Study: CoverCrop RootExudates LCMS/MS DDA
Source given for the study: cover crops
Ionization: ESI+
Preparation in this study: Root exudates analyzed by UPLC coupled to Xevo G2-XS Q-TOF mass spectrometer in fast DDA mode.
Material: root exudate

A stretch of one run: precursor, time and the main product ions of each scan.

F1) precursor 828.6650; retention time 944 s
[828.6556 / 100; 453.3543 / 13; 531.3610 / 11; 641.3663 / 11; 534.6462 / 9; 337.9241 / 9; 705.9802 / 9; 820.8316 / 8; 166.0934 / 7; 617.0764 / 7; 311.9318 / 6]

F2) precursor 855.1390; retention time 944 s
[855.1331 / 100; 509.8251 / 25; 207.0674 / 14; 194.1575 / 13; 406.0174 / 13; 815.5025 / 13; 656.0638 / 11; 664.3975 / 11; 248.9675 / 11; 440.9680 / 11; 542.6636 / 11; 574.5125 / 11; 577.5127 / 11; 483.1975 / 10]

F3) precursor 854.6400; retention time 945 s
[854.6450 / 100; 241.9354 / 8; 577.8959 / 6; 775.7822 / 4; 455.0994 / 3; 291.1313 / 3; 487.4759 / 3; 319.0216 / 3; 779.7632 / 3; 413.3013 / 3; 663.9298 / 2]

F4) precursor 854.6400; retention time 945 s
[854.6365 / 100; 563.3837 / 9; 827.6095 / 9; 635.0571 / 9; 818.5472 / 8; 465.1169 / 7; 598.9119 / 6; 827.1216 / 6]

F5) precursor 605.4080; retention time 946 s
[578.4426 / 100; 321.1608 / 65; 57.0704 / 42; 105.0726 / 40; 326.0150 / 32; 438.2224 / 32; 216.9236 / 30; 328.9931 / 30; 401.9097 / 30; 452.9653 / 30]

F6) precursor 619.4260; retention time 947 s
[133.0905 / 100; 239.1491 / 94; 534.8813 / 55; 177.1102 / 51; 296.9872 / 44; 340.9913 / 42; 133.0842 / 41; 462.3846 / 32]

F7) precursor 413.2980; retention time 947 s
[103.9861 / 100; 192.1135 / 57; 404.8069 / 51; 115.0776 / 41; 291.7672 / 41; 311.1168 / 39; 268.2302 / 37; 302.1377 / 37]

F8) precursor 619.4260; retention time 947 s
[277.1479 / 100; 133.0916 / 55; 358.8937 / 54; 172.1134 / 36; 536.9697 / 36; 573.2823 / 36; 183.9985 / 34; 278.2913 / 30; 72.0502 / 28; 239.1425 / 28; 228.9258 / 27; 258.9649 / 27]

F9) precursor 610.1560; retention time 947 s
[355.0731 / 100; 356.0753 / 14; 221.0888 / 13; 281.0536 / 12; 299.2987 / 11; 566.5829 / 8; 266.9950 / 7; 565.5786 / 7; 416.0342 / 6; 282.0513 / 5; 207.7996 / 4; 351.1593 / 4; 570.3749 / 4]

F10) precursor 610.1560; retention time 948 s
[355.0714 / 100; 356.0730 / 23; 371.1071 / 12; 281.0498 / 10; 148.0705 / 10; 319.0642 / 9; 199.0995 / 8; 222.0837 / 7; 229.1653 / 7; 221.0847 / 6; 489.0511 / 6; 569.4440 / 6; 266.9962 / 5; 290.8363 / 5; 401.9760 / 5; 339.0475 / 5; 348.2987 / 4; 265.0218 / 4]

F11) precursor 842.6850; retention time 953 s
[842.6829 / 100; 432.5293 / 8; 334.8781 / 7; 782.9207 / 6; 558.5038 / 6; 551.3809 / 5; 637.4745 / 5; 562.6908 / 4; 655.9237 / 4; 728.2429 / 4; 807.8307 / 4; 394.8246 / 3; 783.9904 / 3; 429.2747 / 3; 596.1115 / 3; 723.9908 / 3]

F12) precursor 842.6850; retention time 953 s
[842.6903 / 100; 796.6331 / 7; 244.1610 / 5; 581.0994 / 4; 798.5504 / 4; 787.4987 / 3; 247.1251 / 3; 231.0679 / 3; 801.5826 / 3; 183.0589 / 3; 798.4095 / 3]

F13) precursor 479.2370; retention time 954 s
[318.1697 / 100; 156.0519 / 86; 367.1359 / 75; 318.1532 / 41; 317.1475 / 41; 152.1055 / 31; 205.0405 / 26; 321.1455 / 23; 253.9948 / 20; 156.0648 / 20; 206.0374 / 20; 183.0792 / 19; 339.0957 / 19; 391.2417 / 17; 366.1264 / 16; 390.1653 / 16; 158.1219 / 15; 264.1201 / 15]

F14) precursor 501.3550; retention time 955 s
[295.1742 / 100; 147.0744 / 94; 319.1417 / 82; 297.1200 / 57; 174.0252 / 53; 390.0479 / 47; 333.9854 / 41; 231.0689 / 37; 241.0077 / 37]

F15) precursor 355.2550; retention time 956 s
[323.2351 / 100; 107.0907 / 72; 232.9757 / 70; 150.0870 / 45; 315.1981 / 45; 128.9966 / 40; 220.1104 / 40; 315.0846 / 40; 201.1186 / 38; 123.0770 / 36; 171.0796 / 36; 296.1797 / 36; 150.0631 / 34; 237.1083 / 34]

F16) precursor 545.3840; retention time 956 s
[545.3843 / 100; 377.2658 / 17; 516.6687 / 12; 350.9279 / 11; 375.1007 / 11; 187.1069 / 10; 133.0802 / 10; 482.3271 / 9; 224.9684 / 8; 410.0556 / 8]

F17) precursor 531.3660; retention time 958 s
[57.0768 / 100; 364.9837 / 70; 260.9421 / 28; 292.1671 / 27; 307.1382 / 27; 502.1987 / 25; 267.0223 / 24; 432.9563 / 20; 156.9502 / 19; 323.0288 / 19; 484.2950 / 19; 177.0503 / 18; 219.0968 / 17; 305.1539 / 17; 349.3227 / 17; 378.1137 / 17]

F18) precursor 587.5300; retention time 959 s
[259.0133 / 100; 570.3686 / 65; 460.3554 / 49; 353.1155 / 42; 217.0692 / 35; 306.9250 / 35; 273.1448 / 32; 411.2470 / 32]

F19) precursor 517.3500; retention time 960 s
[437.0047 / 100; 262.2032 / 47; 151.0938 / 43; 223.1319 / 36; 291.0716 / 27; 496.5843 / 26; 499.2734 / 26; 476.0451 / 23; 458.3536 / 22; 175.9576 / 20; 233.0741 / 20]

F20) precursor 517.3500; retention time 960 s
[341.0112 / 100; 107.9702 / 88; 475.1481 / 88; 420.2271 / 81; 191.0285 / 73; 386.9558 / 73; 173.0746 / 69; 444.3876 / 69]

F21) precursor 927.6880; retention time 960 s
[415.2547 / 100; 275.9610 / 83; 706.8777 / 83; 762.2073 / 77; 855.5397 / 77; 885.7665 / 63; 911.0693 / 63; 799.6356 / 60]

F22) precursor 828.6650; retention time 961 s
[828.6667 / 100; 813.6555 / 6; 699.4568 / 4; 812.7781 / 3; 253.0464 / 3]

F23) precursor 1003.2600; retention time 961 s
[1003.2737 / 100; 910.9723 / 20; 688.4809 / 15; 989.8468 / 15; 337.9476 / 13; 547.4789 / 12; 447.1140 / 11; 867.7132 / 11; 986.1765 / 11; 90.9734 / 10; 523.9039 / 10; 577.2441 / 10]

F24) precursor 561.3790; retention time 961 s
[273.1516 / 100; 378.7866 / 90; 357.1511 / 87; 364.6507 / 74; 515.1279 / 74; 503.9905 / 72; 520.2792 / 69; 441.1669 / 67; 158.9652 / 64; 362.0638 / 64; 336.9294 / 56]

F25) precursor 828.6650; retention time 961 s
[828.6749 / 100; 801.4413 / 6; 782.9185 / 6; 147.1262 / 3; 628.4224 / 3; 487.1176 / 3; 699.4917 / 3; 245.0808 / 3; 810.7668 / 3; 679.5553 / 2; 698.9974 / 2; 650.1980 / 2; 747.9556 / 2; 273.1448 / 2; 351.2117 / 2; 685.6312 / 2; 746.9689 / 2; 812.7530 / 2]

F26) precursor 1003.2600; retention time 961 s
[846.5290 / 100; 395.0775 / 95; 801.6974 / 82; 734.4367 / 68; 1000.9775 / 66; 833.0680 / 61; 842.5551 / 55; 730.4191 / 53; 431.0807 / 47; 921.6205 / 47]

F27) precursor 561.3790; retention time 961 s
[153.0372 / 100; 389.9278 / 93; 357.1354 / 79; 474.3410 / 75; 374.0169 / 71; 147.0060 / 64; 309.1052 / 64]

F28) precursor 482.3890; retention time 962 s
[441.2933 / 100; 441.3115 / 38; 442.3126 / 28; 325.0876 / 18; 89.0635 / 16; 283.1721 / 16; 133.0893 / 15; 269.2537 / 7; 401.1997 / 7; 447.2603 / 7; 443.3016 / 6; 89.0582 / 6; 298.1690 / 5; 316.1744 / 5; 219.1038 / 5; 400.9491 / 5; 318.1585 / 4; 357.1594 / 4]

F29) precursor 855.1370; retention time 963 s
[855.1436 / 100; 815.0036 / 20; 768.7352 / 16; 699.2192 / 13; 223.2541 / 8; 800.6467 / 8; 435.9061 / 7; 781.5776 / 6; 688.3691 / 6; 387.0832 / 6; 604.2816 / 6; 773.9600 / 6; 803.0294 / 6; 809.8972 / 6]

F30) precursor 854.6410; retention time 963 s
[854.6354 / 100; 629.4365 / 16; 565.2066 / 14; 245.0782 / 10; 642.1047 / 10; 814.6669 / 9; 786.9736 / 7; 702.0056 / 6; 841.1603 / 6; 412.1686 / 6]
